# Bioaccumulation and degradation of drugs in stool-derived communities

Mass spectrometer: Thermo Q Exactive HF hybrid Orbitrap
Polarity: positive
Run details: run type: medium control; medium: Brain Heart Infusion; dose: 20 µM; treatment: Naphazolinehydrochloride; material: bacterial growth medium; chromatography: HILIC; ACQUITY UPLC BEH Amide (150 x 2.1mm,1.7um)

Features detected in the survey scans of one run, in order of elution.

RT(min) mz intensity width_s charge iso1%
0.78 89.5072 6.3e5 16 - -
0.78 227.9953 4.9e5 2 - -
0.78 338.3419 3.6e5 6 - -
0.78 205.1700 4.4e6 6 1 13
0.78 317.0302 1.2e6 5 - -
0.78 261.1446 8.9e5 8 - -
0.78 336.1896 8.8e5 4 - -
0.78 358.0567 8.5e5 5 - -
0.78 235.1078 6.7e5 5 - -
0.78 291.1340 6.5e5 6 - -
0.78 269.1131 5.8e5 4 - -
0.78 140.9958 5.6e5 13 - -
0.78 345.2215 5.5e5 7 - -
0.78 168.0656 5.4e5 4 - -
0.78 359.2653 4.3e5 4 - -
0.78 252.1343 4.2e5 6 - -
0.78 280.1809 4.2e5 6 - -
0.78 123.0475 3.6e5 4 - -
0.78 378.2012 3.5e5 8 - -
0.78 434.1954 3.4e5 6 - -
0.79 138.9953 3.4e6 12 - -
0.79 60.0450 3.0e6 7 - -
0.79 257.1497 2.2e6 5 1 12
0.79 130.0864 2.2e6 6 - -
0.79 110.0651 2.1e6 4 - -
0.79 159.9692 2.1e6 17 - -
0.79 197.0922 1.8e6 3 - -
0.79 180.9898 1.8e6 15 - -
0.79 328.9154 1.6e6 9 - -
0.79 186.9810 1.5e6 17 - -
0.79 441.2709 1.1e6 8 1 22
0.79 280.0433 9.2e5 3 - -
0.79 224.0118 8.5e5 22 - -
0.79 255.1340 8.5e5 7 - -
0.79 425.9716 7.4e5 8 1 21
0.79 181.9883 7.3e5 13 - -
0.79 194.1037 6.6e5 5 - -
0.79 70.0656 6.5e5 13 - -
0.79 327.1552 6.0e5 4 - -
0.79 455.2865 4.6e5 8 - -
0.79 123.0967 4.2e5 4 - -
0.80 185.0969 4.2e6 4 1 12
0.80 437.1167 1.5e6 4 1 21
0.80 168.1132 1.5e6 7 - -
0.80 321.0695 1.3e6 4 - -
0.80 238.1074 1.0e6 6 - -
0.80 211.1264 9.6e5 7 - -
0.80 210.1125 9.2e5 5 - -
0.80 234.1337 8.8e5 3 - -
0.80 130.1591 6.0e5 8 - -
0.80 396.2129 5.5e5 4 - -
0.80 439.9839 4.7e5 5 - -
0.80 236.0529 4.5e5 3 - -
0.80 319.1403 4.4e5 3 - -
0.80 267.1327 4.0e5 6 - -
0.80 478.1432 3.8e5 3 - -
0.80 253.1173 3.7e5 6 - -
0.80 178.0862 3.7e5 7 - -
0.80 274.2740 3.6e5 4 - -
0.80 98.5123 3.2e6 7 - -
0.80 340.0590 9.3e5 5 - -
0.80 464.1278 4.6e5 2 - -
0.80 287.1601 4.2e5 3 - -
0.80 200.0854 3.8e5 4 - -
0.81 423.1027 1.1e6 4 - -
0.81 493.2657 8.9e5 4 - -
0.81 95.0607 5.4e5 9 - -
0.81 268.1290 4.2e5 4 - -
0.81 152.1434 3.5e5 6 - -
0.82 344.2181 2.7e6 8 - -
0.82 245.1497 1.6e6 7 1 12
0.82 466.1407 1.1e6 5 - -
0.82 129.0660 1.0e6 4 - -
0.82 192.0767 5.4e5 6 - -
0.82 153.1023 4.9e5 7 - -
0.82 285.1445 4.3e5 9 - -
0.82 226.0121 4.1e5 13 - -
0.82 536.1060 4.0e5 2 - -
0.82 249.0057 3.5e5 2 - -
0.82 271.1653 1.5e6 7 - -
0.82 277.1395 1.3e6 6 - -
0.82 266.1653 1.2e6 7 1 24
0.82 113.0348 9.1e5 5 - -
0.82 328.1767 7.5e5 5 - -
0.82 279.1334 6.1e5 8 - -
0.82 209.1072 4.5e5 2 - -
0.82 169.9774 4.1e5 12 - -
0.82 366.2004 3.5e5 7 - -
0.83 197.1108 2.3e6 6 - -
0.83 299.0325 1.7e6 6 1 13
0.83 200.1262 1.4e6 6 - -
0.83 143.0816 6.4e5 6 - -
0.83 239.1027 3.4e5 6 - -
0.84 98.5123 3.4e6 12 - -
0.84 115.0868 1.8e6 5 - -
0.84 480.1546 1.1e6 3 - -
0.84 255.1704 6.5e5 6 - -
0.84 139.9633 5.1e5 15 - -
0.84 252.0844 4.2e5 4 - -
0.84 360.0188 3.6e5 5 - -
0.85 80.0250 4.4e6 5 - -
0.85 192.0689 1.2e6 5 - -
0.85 187.1077 6.5e5 6 - -
0.85 294.0536 5.4e5 5 - -
0.85 179.0790 4.1e5 4 - -
0.85 241.1183 3.9e5 9 - -
0.85 128.1071 3.7e5 7 - -
0.85 285.0168 1.9e6 4 1 12
0.85 328.0591 1.4e6 7 1 12
0.85 97.9691 1.3e6 10 - -
0.85 398.0217 1.3e6 6 1 14
0.85 326.0432 1.2e6 5 - -
0.85 509.1810 1.1e6 4 1 24
0.85 305.1131 6.1e5 5 - -
0.85 337.1396 5.1e5 5 - -
0.85 214.1068 4.0e5 11 - -
0.85 100.1124 3.8e5 19 - -
0.86 136.0618 3.9e6 7 1 10
0.86 113.9639 1.9e6 16 - -
0.86 323.0801 1.9e6 7 1 14
0.86 116.1436 1.6e6 16 - -
0.86 252.1495 1.6e6 6 1 23
0.86 477.2435 1.5e6 3 1 20
0.86 245.0955 1.4e6 2 - -
0.86 172.0968 1.4e6 8 - -
0.86 268.1656 1.3e6 7 - -
0.86 177.1386 1.1e6 9 - -
0.86 266.0902 1.1e6 4 - -
0.86 455.2614 9.4e5 4 - -
0.86 105.0702 9.0e5 9 - -
0.86 280.0374 8.2e5 4 - -
0.86 284.1005 6.7e5 5 - -
0.86 74.5247 6.5e5 6 - -
0.86 223.1803 5.8e5 8 - -
0.86 139.0866 5.7e5 7 - -
0.86 144.0809 4.9e5 10 - -
0.86 288.1917 3.9e5 7 - -
0.86 360.0674 3.8e5 5 - -
0.87 99.0556 3.3e6 5 - -
0.87 152.0706 1.2e6 8 - -
0.87 74.5233 9.3e5 6 - -
0.87 481.1383 7.2e5 3 - -
0.87 214.1266 7.2e5 10 - -
0.87 369.0857 4.9e5 6 - -
0.87 81.0452 3.3e5 5 - -
0.87 170.0813 1.8e6 6 1 11
0.87 524.1803 9.0e5 5 1 36
0.87 209.1285 7.4e5 7 - -
0.87 141.1023 6.6e5 6 - -
0.87 113.1076 6.1e5 8 - -
0.87 110.5220 5.7e5 11 - -
0.87 594.1424 3.6e5 3 - -
0.87 171.0765 3.5e5 5 - -
0.88 114.0552 2.9e6 3 - -
0.88 257.1649 1.4e6 9 - -
0.88 233.1033 7.7e5 4 - -
0.88 539.2392 7.0e5 4 - -
0.88 127.0503 6.2e5 5 - -
0.88 229.1317 5.5e5 5 - -
0.88 268.1179 4.2e5 6 - -
0.88 179.0451 3.3e5 4 - -
0.89 183.0952 3.1e6 6 - -
0.89 131.0816 1.8e6 6 - -
0.89 470.2613 1.4e6 4 1 30
0.89 491.2592 7.3e5 5 - -
0.89 469.2774 5.9e5 4 - -
0.89 125.1075 5.3e5 5 - -
0.90 261.1268 3.7e6 9 1 11
0.90 274.1187 7.3e5 6 - -
0.90 539.1798 5.5e5 4 - -
0.90 277.1185 5.0e5 5 - -
0.90 154.1590 4.3e5 4 - -
0.90 158.1540 4.2e5 13 - -
0.90 375.0674 3.5e5 4 - -
0.91 338.0798 3.0e6 5 1 16
0.91 379.1062 9.6e5 5 - -
0.91 92.0373 3.6e5 12 - -
0.91 238.1340 1.7e6 8 - -
0.91 249.1344 8.2e5 8 - -
0.91 215.0699 7.9e5 5 - -
0.91 144.1383 4.3e5 3 - -
0.91 153.0647 3.4e5 8 - -
0.92 282.1196 2.0e6 4 - -
0.92 199.0869 6.4e5 2 - -
0.92 79.0094 4.1e5 2 - -
0.93 210.1151 2.4e6 9 - -
0.93 201.9911 1.2e6 5 - -
0.93 238.1187 9.2e5 7 - -
0.93 538.1957 6.3e5 5 - -
0.93 102.0553 4.4e5 3 - -
0.93 115.0536 3.6e5 3 - -
0.93 211.1418 4.2e6 3 - -
0.93 212.1819 1.1e6 4 - -
0.93 97.9691 9.7e5 7 - -
0.93 337.0960 6.0e5 7 - -
0.93 193.0880 5.4e5 3 - -
0.93 209.1179 5.0e5 3 - -
0.93 207.1242 4.2e5 13 - -
0.94 204.0866 3.4e6 7 - -
0.94 211.1008 1.6e6 3 - -
